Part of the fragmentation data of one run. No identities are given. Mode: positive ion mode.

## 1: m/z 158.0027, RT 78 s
strong (>30%): 78.9976 97.0081 106.9923 125.0027
medium (5-30%): 60.9871

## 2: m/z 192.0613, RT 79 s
strong (>30%): 86.9932 100.0248 105.0037 128.0194
medium (5-30%): 68.9828 69.0705 82.0143 110.0090 118.0352 123.9646 132.9029 146.0297 169.0346
weak (<5%): 151.0242

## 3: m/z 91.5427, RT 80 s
strong (>30%): 56.9655 58.9615 71.0297 80.0350 82.0144
medium (5-30%): 70.0128 74.0608

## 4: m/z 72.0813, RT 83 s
strong (>30%): 55.0549 72.0814
medium (5-30%): 57.0580

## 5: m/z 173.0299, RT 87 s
strong (>30%): 99.0037 122.0195 150.0142
medium (5-30%): 60.9871 78.9976 80.9932 90.9037 97.0080 104.0089 132.0036 149.9404
weak (<5%): 56.9655 131.9743

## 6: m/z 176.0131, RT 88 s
strong (>30%): 78.9976 97.0081 106.9923 125.0027
medium (5-30%): 60.9871 158.0029 176.0134
weak (<5%): 138.0342

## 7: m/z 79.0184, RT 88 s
strong (>30%): 56.9655
medium (5-30%): 58.5053 63.9984 67.5105 79.0218

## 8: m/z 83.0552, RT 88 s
strong (>30%): 56.0502
medium (5-30%): 54.9052 66.0881 70.8933

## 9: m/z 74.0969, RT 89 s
strong (>30%): 74.0970
medium (5-30%): 56.0502 57.0342 57.0706

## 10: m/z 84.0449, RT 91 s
strong (>30%): 84.0450
medium (5-30%): 56.0501
weak (<5%): 61.0767 72.9546

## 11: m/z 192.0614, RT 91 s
strong (>30%): 100.0248 105.0036 128.0194
medium (5-30%): 68.9828 82.0143 86.9933 110.0090 118.0352 146.0300 169.0346
weak (<5%): 69.0706 132.9029

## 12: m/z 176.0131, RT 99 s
strong (>30%): 78.9976 97.0081 106.9923 125.0027
medium (5-30%): 60.9871 158.0029 176.0134

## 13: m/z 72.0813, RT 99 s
strong (>30%): 55.0549 72.0814
medium (5-30%): 57.0580

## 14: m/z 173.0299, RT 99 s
strong (>30%): 99.0037 122.0195 150.0143
medium (5-30%): 56.9655 60.9871 78.9976 80.9932 90.9037 97.0080 131.9743 132.0037 149.9404
weak (<5%): 104.0090

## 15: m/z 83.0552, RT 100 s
strong (>30%): 56.0502
weak (<5%): 65.2792 66.2826 69.4373 74.9879 78.4139 80.6517

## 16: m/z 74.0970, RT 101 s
strong (>30%): 74.0971
medium (5-30%): 56.0502 57.0342 57.0706

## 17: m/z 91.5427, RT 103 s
strong (>30%): 56.9655 58.9615 71.0298 74.0606 80.0350 82.0143
medium (5-30%): 58.0146 59.9945 63.0008 80.0163 81.9270 83.9062 87.0357 88.0370

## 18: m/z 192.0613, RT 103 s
strong (>30%): 100.0247 105.0037 128.0194
medium (5-30%): 68.9828 69.0705 82.0143 86.9933 110.0091 118.0351 123.9646 146.0298 169.0348
weak (<5%): 128.1435

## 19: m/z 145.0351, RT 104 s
strong (>30%): 97.0080 122.0194
medium (5-30%): 60.9871 75.0267 78.9976 93.0371 99.0444 121.9663
weak (<5%): 62.9297

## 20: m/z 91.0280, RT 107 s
strong (>30%): 56.9655
medium (5-30%): 68.0122 74.0480 79.0184
weak (<5%): 65.0392

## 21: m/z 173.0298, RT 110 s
strong (>30%): 99.0037 122.0194 150.0142
medium (5-30%): 60.9871 78.9976 80.9932 90.9037 97.0080 104.0089 132.0036 149.9403
weak (<5%): 56.9655 93.0371 131.9743

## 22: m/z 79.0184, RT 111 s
strong (>30%): 56.9655
medium (5-30%): 58.5053 63.9983 67.5105 79.0217
weak (<5%): 76.5158

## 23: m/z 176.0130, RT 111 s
strong (>30%): 78.9976 97.0080 106.9922 125.0027
medium (5-30%): 60.9871 158.0028 176.0133
weak (<5%): 120.0237 138.0340

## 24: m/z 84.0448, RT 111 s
strong (>30%): 84.0449
medium (5-30%): 56.0501
weak (<5%): 67.0296

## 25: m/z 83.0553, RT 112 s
strong (>30%): 56.0501
medium (5-30%): 72.5302
weak (<5%): 57.0534

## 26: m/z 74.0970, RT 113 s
strong (>30%): 74.0970
medium (5-30%): 56.0502 57.0342 57.0706

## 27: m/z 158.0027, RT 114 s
strong (>30%): 78.9976 97.0080 106.9922 125.0026
medium (5-30%): 60.9871
weak (<5%): 63.0028

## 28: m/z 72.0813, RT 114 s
strong (>30%): 55.0549 72.0814
medium (5-30%): 57.0580

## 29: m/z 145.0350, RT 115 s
strong (>30%): 97.0080 122.0194
medium (5-30%): 60.9871 62.9297 75.0266 78.9976 93.0371 121.9663
weak (<5%): 99.0445

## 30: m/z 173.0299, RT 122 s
strong (>30%): 99.0037 122.0194 150.0142
medium (5-30%): 60.9871 78.9976 80.9932 90.9037 97.0080 104.0089 132.0037 149.9403
weak (<5%): 56.9654 131.9744

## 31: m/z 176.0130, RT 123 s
strong (>30%): 78.9976 97.0080 106.9923 125.0027
medium (5-30%): 60.9871 158.0029 176.0134
weak (<5%): 63.0028 138.0342 148.0183

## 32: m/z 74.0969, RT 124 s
strong (>30%): 74.0970
medium (5-30%): 56.0502 57.0342 57.0706

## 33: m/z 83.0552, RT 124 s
strong (>30%): 56.0501
medium (5-30%): 52.0697 55.3937 55.5164 57.8028 58.3262 76.2202

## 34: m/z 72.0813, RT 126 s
strong (>30%): 55.0549 72.0814
medium (5-30%): 57.0580

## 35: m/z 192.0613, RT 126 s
strong (>30%): 100.0247 105.0036 128.0194
medium (5-30%): 68.9828 69.0704 82.0144 86.9932 110.0090 118.0350 123.9646 146.0298 169.0350
weak (<5%): 56.9655

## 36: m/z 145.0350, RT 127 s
strong (>30%): 122.0195
medium (5-30%): 60.9871 62.9297 75.0267 78.9976 93.0371 97.0081 99.0444 121.9664

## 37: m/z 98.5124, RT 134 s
strong (>30%): 72.9377 77.9993 87.0045
medium (5-30%): 56.0501 90.9481
weak (<5%): 70.0657

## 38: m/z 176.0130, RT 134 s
strong (>30%): 78.9976 97.0080 106.9923 125.0027
medium (5-30%): 158.0029 176.0134
weak (<5%): 60.9871 148.0184

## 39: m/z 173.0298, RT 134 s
strong (>30%): 99.0036 122.0194 150.0142
medium (5-30%): 60.9871 78.9975 80.9932 90.9036 97.0079 104.0089 132.0036 149.9402
weak (<5%): 56.9654 131.9743

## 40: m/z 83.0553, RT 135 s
strong (>30%): 56.0502
medium (5-30%): 74.7811 79.7796 81.2084

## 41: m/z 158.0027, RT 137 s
strong (>30%): 78.9976 97.0081 125.0027
medium (5-30%): 106.9923
weak (<5%): 60.9871

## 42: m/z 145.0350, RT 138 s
strong (>30%): 97.0080 122.0194
medium (5-30%): 60.9871 62.9297 75.0267 78.9976 93.0371 121.9664
weak (<5%): 99.0444

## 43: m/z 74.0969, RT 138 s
strong (>30%): 74.0970
medium (5-30%): 56.0501 57.0342 57.0706

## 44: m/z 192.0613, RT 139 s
strong (>30%): 100.0248 105.0036 128.0194
medium (5-30%): 68.9827 69.0705 82.0144 86.9932 110.0090 118.0351 123.9644 146.0298 169.0346
weak (<5%): 128.1435

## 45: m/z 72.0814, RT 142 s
strong (>30%): 55.0549 72.0814
medium (5-30%): 57.0580

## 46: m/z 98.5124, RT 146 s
strong (>30%): 72.9377 77.9993 87.0046
medium (5-30%): 55.9350 56.0501 90.9481

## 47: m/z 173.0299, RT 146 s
strong (>30%): 99.0037 122.0195 150.0143
medium (5-30%): 60.9871 78.9976 80.9932 90.9037 97.0080 132.0037 149.9403
weak (<5%): 56.9655 93.0371 104.0091 131.9743

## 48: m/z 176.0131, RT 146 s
strong (>30%): 78.9976 97.0081 106.9923 125.0027
medium (5-30%): 60.9871 158.0029 176.0134
weak (<5%): 138.0341

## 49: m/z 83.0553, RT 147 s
strong (>30%): 56.0502
weak (<5%): 59.6911 67.0297

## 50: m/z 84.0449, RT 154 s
strong (>30%): 84.0449
medium (5-30%): 56.0501
weak (<5%): 53.0029 54.0205 72.0283

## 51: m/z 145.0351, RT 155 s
strong (>30%): 97.0081 122.0195
medium (5-30%): 60.9871 62.9297 75.0267 78.9976 93.0371 121.9663
weak (<5%): 99.0445

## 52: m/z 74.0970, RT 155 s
strong (>30%): 74.0971
medium (5-30%): 51.5597 56.0502 57.0341 57.0706 72.0814
weak (<5%): 51.0580 55.0549 58.0658 59.0691

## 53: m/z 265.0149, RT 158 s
strong (>30%): 134.9989 162.9938 190.9887 218.9836
medium (5-30%): 116.9886 144.9833 153.0095 172.9781 200.9730
weak (<5%): 98.9782

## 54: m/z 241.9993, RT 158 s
strong (>30%): 134.9989 162.9937 190.9887 218.9835
medium (5-30%): 84.9603 116.9885 144.9832 153.0095 172.9781 200.9729

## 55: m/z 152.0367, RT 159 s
strong (>30%): 70.9803 84.0119 88.9908 102.0223 112.0066 130.0170
medium (5-30%): 107.0012 120.0327 148.0273

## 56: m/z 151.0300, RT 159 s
strong (>30%): 68.9828 69.9836 83.0151 87.9940 101.0256 111.0097 129.0200
medium (5-30%): 82.0143 83.0176 86.9932 100.0247 101.0280 105.0036 106.0044 110.0090 111.0123 119.0359 128.0194 147.0301

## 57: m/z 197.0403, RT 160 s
strong (>30%): 100.0248 105.0036 128.0194
medium (5-30%): 68.9828 82.0144 86.9932 110.0089 118.0351 146.0298
weak (<5%): 179.1068

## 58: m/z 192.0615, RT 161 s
strong (>30%): 68.9828 82.0144 86.9932 100.0248 110.0090 128.0195
medium (5-30%): 105.0036 146.0298

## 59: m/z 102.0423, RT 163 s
strong (>30%): 56.9655
medium (5-30%): 70.0132 79.0184

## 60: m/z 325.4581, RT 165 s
strong (>30%): 84.9603 216.9505 232.9281
medium (5-30%): 56.9655 93.0371 102.9706 130.9329 132.9660 158.9278 160.9608 176.9383 188.9556 190.9564 204.9333 206.9663 214.9174 218.9835 234.9611 246.9463 250.9386 256.9303 274.9409

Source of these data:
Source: Arabidopsis thaliana
Mass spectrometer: Q Exactive
Preparation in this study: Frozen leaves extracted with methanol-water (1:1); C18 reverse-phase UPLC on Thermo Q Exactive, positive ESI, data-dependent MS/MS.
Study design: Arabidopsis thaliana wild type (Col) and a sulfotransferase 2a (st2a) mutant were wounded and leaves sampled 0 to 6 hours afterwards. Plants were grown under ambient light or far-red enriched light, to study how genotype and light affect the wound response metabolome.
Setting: ambient light
Material: leaves
Extract: methanol-water (1:1)
Method: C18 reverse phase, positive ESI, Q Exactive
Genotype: sulfotransferase 2a mutant
Time: 1 h after wounding
Treatment: wounding
Title: Athaliana WT mutant 0-6h positive mode
MassIVE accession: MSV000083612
